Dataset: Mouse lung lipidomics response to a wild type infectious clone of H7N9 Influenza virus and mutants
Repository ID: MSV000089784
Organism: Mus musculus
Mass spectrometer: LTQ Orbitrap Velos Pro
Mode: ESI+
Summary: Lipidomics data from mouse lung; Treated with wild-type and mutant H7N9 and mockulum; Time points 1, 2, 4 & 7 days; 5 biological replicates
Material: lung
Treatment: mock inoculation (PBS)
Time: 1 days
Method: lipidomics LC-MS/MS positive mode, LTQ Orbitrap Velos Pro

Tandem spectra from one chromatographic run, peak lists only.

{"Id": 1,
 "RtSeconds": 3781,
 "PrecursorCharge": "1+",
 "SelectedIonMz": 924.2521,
 "mz": [221.2822, 237.0789, 238.0794, 239.0759, 311.0990, 332.6765, 360.3316, 383.1655, 403.9153, 404.9044, 517.9276, 593.1555, 612.3917, 869.3036],
 "intensity": [44, 999, 215, 149, 50, 40, 41, 43, 54, 44, 44, 48, 41, 45]}

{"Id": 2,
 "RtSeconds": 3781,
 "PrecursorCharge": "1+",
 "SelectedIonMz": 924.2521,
 "mz": [207.0430, 237.0477, 237.9996, 239.0040, 311.1239, 312.1272, 355.1413, 372.1639, 373.1640, 429.0600, 430.0951, 446.1927, 447.0924, 459.1252],
 "intensity": [71, 999, 296, 310, 127, 78, 74, 65, 56, 99, 48, 59, 79, 45]}

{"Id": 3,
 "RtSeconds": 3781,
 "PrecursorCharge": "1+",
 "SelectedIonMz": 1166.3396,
 "mz": [108.9769, 123.8849, 292.7574, 297.1272, 539.3309, 541.3454, 637.8901, 709.5337, 885.8700, 961.7587],
 "intensity": [968, 842, 999, 866, 824, 860, 832, 922, 853, 997]}

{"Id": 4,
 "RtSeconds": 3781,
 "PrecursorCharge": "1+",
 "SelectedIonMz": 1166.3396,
 "mz": [281.1264, 355.2240, 356.1523, 357.1613, 358.1858, 373.2377, 430.2494, 431.1367, 432.2463, 433.2472, 507.0135, 1117.1992, 1130.5514, 1131.3788],
 "intensity": [73, 82, 133, 166, 78, 70, 93, 270, 290, 216, 63, 999, 64, 380]}

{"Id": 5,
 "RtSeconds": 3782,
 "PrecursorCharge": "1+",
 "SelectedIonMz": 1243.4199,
 "mz": [492.3421, 825.9833, 837.7351, 872.6705, 984.9557, 1012.0438, 1049.2225, 1112.9979, 1153.4646, 1185.2277, 1186.1112, 1199.6442, 1208.3287, 1226.4303],
 "intensity": [183, 278, 193, 141, 160, 229, 203, 237, 211, 367, 510, 163, 274, 999]}

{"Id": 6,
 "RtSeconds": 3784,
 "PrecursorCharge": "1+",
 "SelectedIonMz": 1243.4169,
 "mz": [524.5938, 584.8022, 888.7391, 950.9688, 955.1694, 955.9875, 983.0786, 984.5784, 1088.2465, 1183.6123, 1185.7306, 1187.6536, 1208.0012, 1225.1776],
 "intensity": [500, 551, 436, 484, 459, 999, 625, 484, 552, 814, 615, 699, 705, 714]}

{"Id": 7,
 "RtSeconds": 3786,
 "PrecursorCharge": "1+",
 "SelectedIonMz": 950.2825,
 "mz": [668.6944, 669.7499, 699.6945, 773.7727, 811.5643, 831.8817, 832.8325, 887.9540, 891.7123, 892.7970, 905.8463, 915.5342, 933.0115, 933.9181],
 "intensity": [225, 300, 160, 176, 277, 180, 202, 165, 893, 255, 195, 374, 999, 887]}

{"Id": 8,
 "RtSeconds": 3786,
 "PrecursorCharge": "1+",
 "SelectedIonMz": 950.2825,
 "mz": [520.4178, 631.7499, 637.5524, 801.0615, 810.7438, 859.8734, 862.6847, 872.8129, 886.9410, 890.3787, 914.9012, 931.9978, 932.8324, 933.7109],
 "intensity": [188, 221, 178, 245, 248, 227, 292, 280, 198, 237, 337, 597, 999, 236]}

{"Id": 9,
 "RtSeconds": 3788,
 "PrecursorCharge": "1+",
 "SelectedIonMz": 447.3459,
 "mz": [85.1096, 99.0862, 141.0549, 149.0540, 289.0375, 307.1439, 431.0638],
 "intensity": [173, 161, 696, 44, 999, 294, 51]}

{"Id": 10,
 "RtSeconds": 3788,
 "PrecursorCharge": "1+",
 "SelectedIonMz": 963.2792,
 "mz": [321.3184, 678.6101, 759.5811, 810.0278, 818.6151, 879.7975, 882.5319, 899.6852, 901.8785, 904.0198, 906.9980, 945.1582, 945.8428, 946.9365],
 "intensity": [148, 155, 263, 208, 266, 233, 214, 544, 208, 149, 173, 303, 999, 441]}

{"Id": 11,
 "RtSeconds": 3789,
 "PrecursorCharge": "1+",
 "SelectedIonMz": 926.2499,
 "mz": [236.9867, 238.0846, 238.9870, 239.9789, 313.0747, 343.0580, 356.9969, 373.1528, 387.1516, 448.2643, 866.6908, 867.7424, 907.8617, 908.7616],
 "intensity": [999, 555, 466, 222, 104, 145, 123, 115, 134, 112, 280, 138, 122, 217]}

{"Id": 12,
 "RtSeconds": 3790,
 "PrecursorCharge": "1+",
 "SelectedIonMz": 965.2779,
 "mz": [445.5323, 639.7235, 685.2571, 725.7340, 803.6494, 821.7170, 824.6819, 835.8179, 871.7751, 904.9731, 906.0109, 921.8942, 947.9336, 948.6714],
 "intensity": [294, 292, 232, 269, 290, 224, 289, 240, 388, 276, 489, 414, 999, 305]}

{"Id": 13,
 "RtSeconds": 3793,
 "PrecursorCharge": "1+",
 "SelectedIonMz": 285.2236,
 "mz": [93.0680, 121.0778, 123.0579, 135.0884, 137.1141, 175.1333, 193.1206, 211.1299, 225.0183, 229.2256, 243.2505, 267.1032],
 "intensity": [382, 999, 33, 41, 23, 70, 299, 22, 48, 24, 25, 214]}

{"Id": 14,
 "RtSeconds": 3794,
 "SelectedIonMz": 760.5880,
 "mz": [184.0533, 281.0843, 364.3046, 365.2878, 366.2516, 368.4084, 392.3268, 393.3207, 394.3433, 421.3409, 422.4278, 505.1570, 619.6676, 742.7424],
 "intensity": [999, 32, 38, 51, 24, 28, 78, 102, 61, 36, 25, 40, 746, 117]}

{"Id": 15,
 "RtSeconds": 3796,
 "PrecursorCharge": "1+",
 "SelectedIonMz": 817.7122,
 "mz": [183.9393, 184.9596, 185.9618, 757.6129, 758.6738, 798.7396, 799.7263],
 "intensity": [999, 229, 93, 49, 45, 85, 168]}

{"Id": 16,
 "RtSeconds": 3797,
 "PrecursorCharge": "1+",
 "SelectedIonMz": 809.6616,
 "mz": [146.9819, 184.0733, 586.5928, 604.6024, 605.5490, 626.5842, 627.5910, 750.5773, 751.5861, 809.6504],
 "intensity": [230, 401, 28, 24, 32, 999, 274, 391, 113, 28]}

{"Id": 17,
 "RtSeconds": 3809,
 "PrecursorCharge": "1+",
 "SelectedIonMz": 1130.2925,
 "mz": [250.8716, 266.9423, 280.9902, 324.9669, 326.8974, 341.0056, 355.0730, 371.0617, 429.0540, 430.0983, 445.0768, 503.1116, 519.2480, 1111.9489],
 "intensity": [60, 302, 236, 138, 49, 436, 999, 921, 619, 39, 787, 149, 159, 70]}

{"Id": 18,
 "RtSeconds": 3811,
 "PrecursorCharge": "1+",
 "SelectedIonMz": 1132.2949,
 "mz": [281.0119, 341.0146, 355.0387, 356.0787, 357.0430, 371.0601, 372.1314, 373.0736, 429.0480, 431.0477, 445.0857, 446.1143, 447.0977, 519.1310],
 "intensity": [297, 507, 996, 406, 259, 999, 431, 264, 604, 317, 650, 408, 399, 238]}

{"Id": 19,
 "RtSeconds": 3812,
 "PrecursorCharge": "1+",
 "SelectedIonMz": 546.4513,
 "mz": [123.1278, 269.2054, 270.1695, 277.2058, 403.2552, 447.2889, 483.4146, 486.3727, 487.3513, 501.3121, 504.8865, 511.3467, 528.3909, 529.4037],
 "intensity": [34, 100, 131, 42, 56, 999, 94, 54, 36, 61, 50, 39, 423, 631]}

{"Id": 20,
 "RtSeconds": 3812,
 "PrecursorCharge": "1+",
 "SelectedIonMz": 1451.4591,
 "mz": [405.1697, 709.7887, 792.8529, 822.2185, 1036.7911, 1060.6075, 1106.9668, 1153.8337, 1317.2140, 1359.4944, 1415.1659, 1418.9424, 1433.7043, 1451.4630],
 "intensity": [186, 183, 171, 101, 158, 186, 265, 251, 202, 151, 103, 74, 301, 999]}

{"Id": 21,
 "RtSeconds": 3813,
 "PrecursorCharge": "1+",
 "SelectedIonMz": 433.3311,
 "mz": [85.0909, 99.0662, 127.0574, 141.0216, 148.9021, 210.8432, 275.0302, 289.0594, 293.1446, 307.1600, 318.9297, 320.8585, 322.8868, 415.2137],
 "intensity": [347, 144, 538, 632, 157, 63, 886, 999, 236, 234, 84, 509, 354, 228]}

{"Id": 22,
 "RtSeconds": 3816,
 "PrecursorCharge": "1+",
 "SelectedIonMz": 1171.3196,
 "mz": [338.2399, 535.4070, 570.3966, 757.6166, 813.5444, 902.7112, 1090.7688, 1112.1859, 1113.9047, 1126.8477, 1136.0581, 1139.9393, 1153.9630, 1155.1836],
 "intensity": [168, 172, 193, 169, 297, 210, 173, 736, 299, 999, 184, 175, 299, 536]}

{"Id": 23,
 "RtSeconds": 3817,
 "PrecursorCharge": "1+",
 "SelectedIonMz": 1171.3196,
 "mz": [797.6862, 837.8983, 903.8517, 1062.1244, 1069.4712, 1085.9556, 1095.2911, 1110.9808, 1125.1832, 1125.9626, 1127.0156, 1134.8885, 1153.1432, 1154.0720],
 "intensity": [102, 87, 103, 101, 89, 117, 156, 97, 292, 999, 583, 90, 353, 192]}

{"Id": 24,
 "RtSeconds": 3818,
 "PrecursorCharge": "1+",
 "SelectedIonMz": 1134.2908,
 "mz": [355.1205, 356.0966, 357.1018, 358.1219, 371.1620, 372.0701, 373.0529, 374.1514, 430.0639, 431.0736, 445.0966, 446.1154, 447.0829, 448.1746],
 "intensity": [835, 681, 939, 448, 999, 590, 793, 456, 443, 676, 526, 387, 723, 455]}

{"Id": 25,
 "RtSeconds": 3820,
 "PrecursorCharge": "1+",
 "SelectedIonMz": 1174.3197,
 "mz": [517.4087, 776.6969, 810.6498, 836.8364, 838.7560, 850.7302, 860.8630, 1075.2959, 1099.9745, 1114.0848, 1142.3535, 1146.3142, 1156.1755, 1157.3724],
 "intensity": [399, 416, 527, 398, 556, 735, 396, 501, 402, 999, 392, 476, 827, 664]}

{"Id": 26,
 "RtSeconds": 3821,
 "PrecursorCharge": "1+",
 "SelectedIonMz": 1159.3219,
 "mz": [267.0291, 341.1098, 355.2087, 371.1714, 445.2070, 446.2527, 519.1829, 810.7637, 835.6212, 1096.0283, 1099.4530, 1127.4207, 1141.1288, 1142.1393],
 "intensity": [371, 403, 525, 999, 655, 488, 420, 490, 540, 452, 450, 351, 960, 411]}

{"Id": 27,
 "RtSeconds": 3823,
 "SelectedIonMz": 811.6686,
 "mz": [184.0408, 392.3237, 627.6312, 628.6680, 669.8209, 670.6940, 750.6802, 751.6807, 752.6466, 753.4376, 793.7295],
 "intensity": [225, 20, 47, 59, 26, 169, 48, 812, 999, 42, 61]}

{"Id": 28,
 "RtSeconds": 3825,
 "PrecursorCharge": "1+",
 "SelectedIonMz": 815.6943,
 "mz": [184.0481, 185.0255, 185.9825, 630.5159, 796.6691, 797.8564],
 "intensity": [999, 102, 27, 29, 43, 137]}

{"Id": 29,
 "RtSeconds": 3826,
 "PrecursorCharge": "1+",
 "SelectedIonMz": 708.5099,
 "mz": [184.0730, 185.0766, 439.2027, 495.2654, 551.3276, 607.3898],
 "intensity": [136, 23, 188, 999, 488, 118]}

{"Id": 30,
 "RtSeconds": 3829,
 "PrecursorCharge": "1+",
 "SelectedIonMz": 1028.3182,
 "mz": [163.0605, 223.0631, 237.0787, 238.0795, 239.0757, 299.0633, 311.0984],
 "intensity": [44, 51, 999, 220, 164, 21, 58]}
